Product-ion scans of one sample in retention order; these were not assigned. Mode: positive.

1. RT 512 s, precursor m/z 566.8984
m/e       Int.
===================
125.9383  14
158.9665  10
176.0710  11
209.0793  11
209.1254  10
226.9511  100
250.1727  9
280.9100  14
372.9041  9
376.2087  7
377.2208  9
379.1675  12
387.2591  10
390.8508  8
433.1799  8
439.2192  12
444.2930  14
463.3103  10
511.2058  9
548.6056  9
565.1220  12
565.3239  11

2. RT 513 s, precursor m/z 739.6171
m/e       Int.
===================
135.0046  9
169.0855  8
226.9465  19
243.9507  8
265.2115  7
330.9101  8
339.2426  9
377.1856  8
379.1283  12
379.1671  7
381.2959  100
382.3018  27
383.3951  9
384.3074  8
385.2170  8
405.1869  9
413.2610  10
472.8900  7
511.7994  8
555.8116  10
573.7932  12
690.5358  8

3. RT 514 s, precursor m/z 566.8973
m/e       Int.
===================
158.9647  22
174.0775  9
208.0968  12
209.1165  11
216.9268  10
226.9525  100
230.9310  13
233.1501  16
278.9052  10
278.9318  13
294.9363  16
320.9056  13
323.2558  13
331.2444  20
394.1662  12
441.8251  9
450.8985  11
499.3462  9
564.2747  7
565.2443  10
565.3200  7
565.3721  17

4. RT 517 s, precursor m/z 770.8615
m/e       Int.
===================
177.0944  23
184.0715  100
200.9583  13
222.9477  16
226.9512  34
227.0103  17
294.9380  20
328.0468  13
362.9277  29
413.2629  14
413.2953  13
430.9146  13
437.2192  15
447.2592  17
474.8440  14
499.8625  15
500.8597  14
501.3096  14
531.2140  14
549.1041  18
554.3349  13
616.7977  14

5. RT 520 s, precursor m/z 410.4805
m/e       Int.
===================
105.0674  98
120.9720  85
138.9855  98
148.0513  73
162.9496  70
197.0616  73
202.9806  28
260.0162  40
262.1095  78
263.0254  87
294.1818  100
326.1357  72
343.1284  63
351.1858  68
389.2078  67
408.8409  33

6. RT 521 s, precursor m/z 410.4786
m/e       Int.
===================
150.1242  6
159.1764  2
181.0867  4
184.8880  4
186.2204  7
187.2252  4
214.8247  3
225.9114  5
240.9174  5
242.2887  6
296.8881  4
371.1614  6
391.3035  6
392.2843  8
395.0523  8
408.2537  6
410.4733  100

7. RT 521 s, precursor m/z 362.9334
m/e       Int.
===================
149.0216  14
153.0941  20
158.9646  100
160.9641  7
174.1276  28
226.9494  38
263.1578  21
284.0978  20
305.0533  8
305.1054  19
320.2006  25
321.2021  21
358.0140  15
361.1803  22
361.2294  17
361.3051  20

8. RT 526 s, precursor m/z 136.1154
m/e       Int.
===================
94.0643   15
106.0643  50
107.0699  5
118.0675  12
119.0557  16
120.0833  68
121.0896  100
122.0928  14
134.0973  34

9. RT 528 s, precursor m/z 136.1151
m/e       Int.
===================
93.0729   5
94.0759   11
106.0684  48
107.0699  10
118.0622  11
119.0666  11
120.0838  19
121.0882  100
122.0822  9
124.0781  9
134.0959  9
136.1131  42

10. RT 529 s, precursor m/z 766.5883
m/e       Int.
===================
158.9630  10
175.0348  12
184.0446  16
184.0747  100
185.0769  12
226.9497  44
266.2143  12
270.9631  14
270.9860  14
288.9183  15
294.9402  15
342.1597  15
362.9032  15
393.2230  12
489.8930  10
490.8802  16
491.9081  12
551.9249  9
556.8638  15
631.7250  11
696.9946  12
752.7514  14

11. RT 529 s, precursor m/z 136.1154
m/e       Int.
===================
92.0523   10
93.0673   11
94.0700   10
95.0803   11
103.0547  7
104.0498  12
105.0632  12
106.0658  36
107.0681  10
115.0551  7
117.0576  6
118.0631  7
120.0802  66
121.0891  100
122.0755  10
122.0950  32
123.0012  5
134.0975  10
136.1123  18

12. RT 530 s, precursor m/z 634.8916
m/e       Int.
===================
158.9644  39
216.8155  16
226.9509  100
227.9578  22
249.1709  17
277.1732  14
287.9175  12
292.9098  12
294.9476  16
348.2344  15
362.8801  14
362.9346  18
404.3222  16
405.2791  17
412.8503  14
413.2669  12
422.8945  16
449.2099  14
540.1959  12
598.8914  17
607.4866  13
632.4249  12

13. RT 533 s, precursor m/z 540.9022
m/e       Int.
===================
123.0406  23
158.9656  14
200.9522  100
200.9853  19
201.9557  16
226.9500  32
267.0690  11
268.9424  12
270.9828  15
281.1837  13
294.9334  14
325.1842  16
336.9268  45
347.2439  17
367.1848  17
392.2096  18
403.0871  11
409.1028  11
444.9268  14
505.2525  11
507.4916  15
513.3682  13

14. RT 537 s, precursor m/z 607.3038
m/e       Int.
===================
134.9978  34
189.1171  37
200.9553  72
202.9977  33
227.9529  40
234.9864  33
249.1538  36
251.0927  47
265.9707  40
268.9390  28
268.9640  30
336.9333  100
431.1816  25
449.2904  29
460.2312  26
469.3571  38
490.7522  25
547.2896  37
547.3477  26
548.2886  48
574.3231  27
605.4385  23

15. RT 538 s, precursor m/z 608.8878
m/e       Int.
===================
129.0709  24
135.0071  27
158.9631  19
161.1384  18
174.9506  19
200.9528  100
226.9491  24
237.1054  18
252.8714  16
269.1513  18
281.2438  17
321.1309  17
335.2485  26
349.1676  17
353.1505  21
461.2438  19
488.8365  28
492.2702  23
508.2720  17
564.5878  26
606.3892  22
607.2921  60

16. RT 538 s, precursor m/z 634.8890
m/e       Int.
===================
135.1181  6
158.9669  25
193.0870  6
226.9527  100
227.9491  8
279.1152  7
294.9298  13
308.8880  6
329.2416  6
349.3089  6
353.2964  8
354.2397  9
362.9333  7
363.9277  6
399.3559  6
416.8435  8
425.8920  7
430.9257  5
498.1871  7
599.3868  6
632.6810  7
633.2668  5

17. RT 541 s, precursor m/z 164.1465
m/e       Int.
===================
103.0474  16
108.0791  14
118.0501  9
119.0599  11
120.0835  25
133.0761  14
134.0979  42
134.1435  5
135.1043  100
136.1100  13
138.0906  11
146.0794  12
148.1145  25
149.1195  8

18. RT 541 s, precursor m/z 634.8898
m/e       Int.
===================
158.9627  19
200.9498  17
226.9514  100
261.1725  13
277.1764  16
294.9492  22
329.2420  33
330.2455  21
334.2981  15
336.2763  15
362.8549  16
362.9274  52
364.9871  15
378.9230  21
381.3015  15
408.8848  16
430.9185  66
432.8813  16
556.8772  18
577.3024  14
632.3146  15
633.1543  60

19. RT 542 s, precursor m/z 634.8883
m/e       Int.
===================
135.0001  18
148.0344  12
158.9671  15
176.0657  17
226.9532  100
227.9547  11
228.9576  13
265.9772  10
267.2770  15
294.9392  29
295.1930  11
336.9219  16
360.9078  11
362.9219  15
415.0735  14
419.3457  11
430.9253  13
483.3121  11
537.2123  12
543.4157  11
558.4003  13
633.1511  81

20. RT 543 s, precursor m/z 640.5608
m/e       Int.
===================
135.0025  61
137.1383  97
195.1750  58
200.9529  72
239.9670  54
253.0962  76
270.9861  86
280.1535  62
297.2094  100
349.9379  59
352.2648  66
355.2556  56
356.2766  57
382.1264  57
417.2865  62
433.1305  73
449.2486  71
465.2102  59
558.8195  61
592.0572  62
637.1490  63
638.7676  65

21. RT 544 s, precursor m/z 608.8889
m/e       Int.
===================
142.9362  19
158.9581  15
200.9528  100
201.9585  15
226.9535  29
249.1446  15
270.8617  13
270.9927  17
279.1518  16
281.1371  19
306.9019  20
327.2331  19
336.9289  18
337.0291  12
337.9431  16
378.9585  14
404.9112  16
540.1690  16
547.2550  22
579.2799  12
605.3900  12
607.3004  27

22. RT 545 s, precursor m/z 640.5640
m/e       Int.
===================
151.1481  52
158.9644  51
177.0891  62
193.1587  52
200.9642  68
226.9487  95
243.9384  50
255.9343  51
262.2501  45
297.2055  99
303.0923  52
310.9241  52
378.9116  46
439.1439  58
463.3015  49
472.8860  56
500.4777  100
518.4849  62
604.4299  44
606.4082  50
637.3493  55
638.5370  52

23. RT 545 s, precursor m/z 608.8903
m/e       Int.
===================
135.0024  18
158.9654  17
200.9539  100
226.9500  15
249.1855  13
259.0799  12
268.9342  16
272.9879  12
283.2697  13
305.0983  15
336.9317  33
340.8979  19
356.9602  16
378.9387  14
379.1596  14
430.8385  14
444.3641  14
541.8301  16
547.2637  13
548.2838  12
605.4284  21
606.4033  17

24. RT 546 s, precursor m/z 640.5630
m/e       Int.
===================
123.0824  38
178.1606  35
213.1564  32
226.9593  33
250.1568  33
267.2741  48
268.2669  35
285.2837  36
291.1583  34
295.1519  39
295.1887  32
297.2099  100
323.1415  33
356.2949  37
366.6507  35
371.1726  33
487.3455  47
500.5302  35
518.4949  37
522.3163  40
608.3699  41
638.5396  48

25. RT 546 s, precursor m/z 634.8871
m/e       Int.
===================
90.9766   13
153.0595  17
174.9478  11
226.8634  11
226.9502  100
267.1533  11
291.9399  11
294.8730  16
294.9380  17
295.9422  16
296.8741  14
362.9265  17
366.9136  18
375.2364  16
397.2187  16
411.3071  11
436.8822  14
501.2294  12
517.4067  13
531.8517  11
568.7798  16
632.4349  14

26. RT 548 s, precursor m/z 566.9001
m/e       Int.
===================
133.0968  12
158.9648  100
159.9732  11
181.0839  12
197.1062  10
207.0668  12
209.0878  15
226.9532  90
227.9498  11
229.7501  11
230.9281  12
236.1285  10
252.1374  12
269.8665  16
277.1765  17
288.9281  16
294.8563  11
378.8185  11
407.8594  11
465.2053  11
508.2669  13
565.3439  12

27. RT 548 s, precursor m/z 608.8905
m/e       Int.
===================
84.0595   17
135.0093  16
164.9218  19
191.0705  11
197.1286  16
200.9525  100
226.9593  16
237.1082  14
270.9989  14
327.0671  12
336.8679  17
337.1894  13
338.9458  15
340.9015  11
395.1548  13
398.8704  13
408.9936  12
561.8666  15
573.5074  14
577.4030  18
582.3295  11
605.8788  18

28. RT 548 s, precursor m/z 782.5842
m/e       Int.
===================
104.1087  9
158.9642  9
184.0738  100
185.0749  11
226.9527  18
242.9278  9
265.0075  10
287.9615  9
333.1670  8
378.9231  9
394.8835  8
404.8946  9
439.1396  8
441.2942  10
446.8889  9
473.8557  10
514.8820  9
581.4846  9
582.8968  9
764.5469  16
766.5728  10
779.5502  19

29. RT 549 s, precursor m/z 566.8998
m/e       Int.
===================
90.9772   28
136.0844  12
157.0816  14
158.9642  50
223.0606  12
226.9518  100
228.9514  12
229.2406  9
269.8240  11
294.9433  15
295.9387  14
364.8846  14
432.9311  9
454.1585  8
458.1369  10
492.8615  12
497.2851  10
509.2724  10
521.3434  8
532.8435  14
565.2776  11
565.3452  9

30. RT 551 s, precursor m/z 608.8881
m/e       Int.
===================
138.0578  8
172.1137  9
187.0344  8
200.9541  100
201.9585  8
226.9537  8
270.9726  12
273.1094  11
286.9896  11
299.1928  8
304.9069  10
336.9286  14
362.8307  9
381.9235  9
448.3034  8
471.2512  10
499.4086  8
511.2503  9
560.2919  11
606.3370  14
607.2756  8
607.3237  9

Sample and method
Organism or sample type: Acropora yongei
Mass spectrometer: maXis
Study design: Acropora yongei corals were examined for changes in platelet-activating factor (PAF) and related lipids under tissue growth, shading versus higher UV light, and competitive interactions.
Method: C18 UPLC, positive ESI, maXis Q-TOF
Material: coral tissue extract
Extract: 70% methanol
Project: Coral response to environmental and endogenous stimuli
